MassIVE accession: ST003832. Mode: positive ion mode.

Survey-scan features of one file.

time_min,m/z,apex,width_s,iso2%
11.15,437.092,6.5e4,22,-
11.15,293.050,4.5e4,10,-
11.17,620.072,2.5e5,21,-
11.17,620.197,2.0e5,28,-
11.17,708.366,2.0e5,27,-
11.17,231.061,1.4e5,27,-
11.17,619.695,1.1e5,12,-
11.17,906.098,1.1e5,22,-
11.17,476.034,1.0e5,25,-
11.17,912.004,9.9e4,18,-
11.17,905.733,7.7e4,19,-
11.17,833.006,7.2e4,21,-
11.17,439.020,7.2e4,18,-
11.17,426.090,5.9e4,10,-
11.17,313.051,5.8e4,21,-
11.17,454.997,5.4e4,36,-
11.17,388.108,4.6e4,9,-
11.20,207.061,5.1e5,16,-
11.20,348.070,3.5e5,25,46
11.20,830.674,2.4e5,15,-
11.20,208.045,2.2e5,24,-
11.20,484.129,1.6e5,43,-
11.20,708.795,1.3e5,27,-
11.20,826.092,1.1e5,10,-
11.20,826.261,1.1e5,18,-
11.20,97.027,6.4e4,22,-
11.20,189.051,5.8e4,36,-
11.20,741.035,5.4e4,16,-
11.20,887.332,4.9e4,16,-
11.20,272.037,4.7e4,16,-
11.20,172.024,4.7e4,18,-
11.22,288.071,3.9e5,22,-
11.22,214.091,3.8e5,51,-
11.22,334.076,3.5e5,15,-
11.22,239.139,2.7e5,137,-
11.22,333.045,2.6e5,30,-
11.22,190.035,2.4e5,25,-
11.22,333.094,2.2e5,16,-
11.22,619.946,2.2e5,19,-
11.22,305.050,1.7e5,16,-
11.22,97.028,1.2e5,16,-
11.22,191.019,1.2e5,19,-
11.22,830.257,1.1e5,12,-
11.22,278.087,1.1e5,22,-
11.22,907.279,1.0e5,19,-
11.22,146.045,8.8e4,25,-
11.22,323.060,7.8e4,13,-
11.22,767.928,7.6e4,33,-
11.22,892.288,7.0e4,25,-
11.22,308.072,6.8e4,18,-
11.22,337.019,6.0e4,25,-
11.22,277.066,5.0e4,22,-
11.22,761.975,4.8e4,18,-
11.22,745.992,4.5e4,24,-
11.22,620.574,4.5e4,16,-
11.22,336.055,4.5e4,15,-
11.22,176.038,4.4e4,9,-
11.25,191.066,4.0e5,21,-
11.25,366.096,2.6e5,15,-
11.25,708.509,2.3e5,22,-
11.25,708.652,1.9e5,21,-
11.25,830.423,1.8e5,13,-
11.25,261.060,1.7e5,15,-
11.25,708.223,1.7e5,27,-
11.25,831.840,1.5e5,33,-
11.25,398.070,9.5e4,15,-
11.25,766.852,8.7e4,34,-
11.25,426.991,7.1e4,19,-
11.25,683.070,6.7e4,16,-
11.25,279.071,6.6e4,24,-
11.25,248.983,5.2e4,37,-
11.25,349.087,5.0e4,13,-
11.25,351.103,4.7e4,10,-
11.27,369.100,3.1e5,12,-
11.27,441.066,3.1e5,39,-
11.27,589.044,2.4e5,18,-
11.27,831.756,1.6e5,21,-
11.27,345.042,1.5e5,16,-
11.27,458.022,1.0e5,22,-
11.27,301.077,9.9e4,15,-
11.27,426.068,9.9e4,27,-
11.27,296.097,9.3e4,13,-
11.27,906.189,9.1e4,49,-
11.27,620.447,6.3e4,31,-
11.27,254.087,5.8e4,28,-
11.27,212.084,5.6e4,60,-
11.27,178.159,4.7e4,107,-
11.27,461.358,4.4e4,86,-
11.27,713.220,4.4e4,13,-
11.30,382.078,4.2e5,24,-
11.30,232.014,2.2e5,43,-
11.30,529.988,2.2e5,24,-
11.30,303.047,1.7e5,16,-
11.30,381.082,1.3e5,22,-
11.30,364.065,1.1e5,16,-
11.30,289.114,9.5e4,13,-
11.30,351.066,9.2e4,15,-
11.30,906.281,6.3e4,42,-
11.30,481.123,5.4e4,18,-
11.30,301.052,5.0e4,13,-
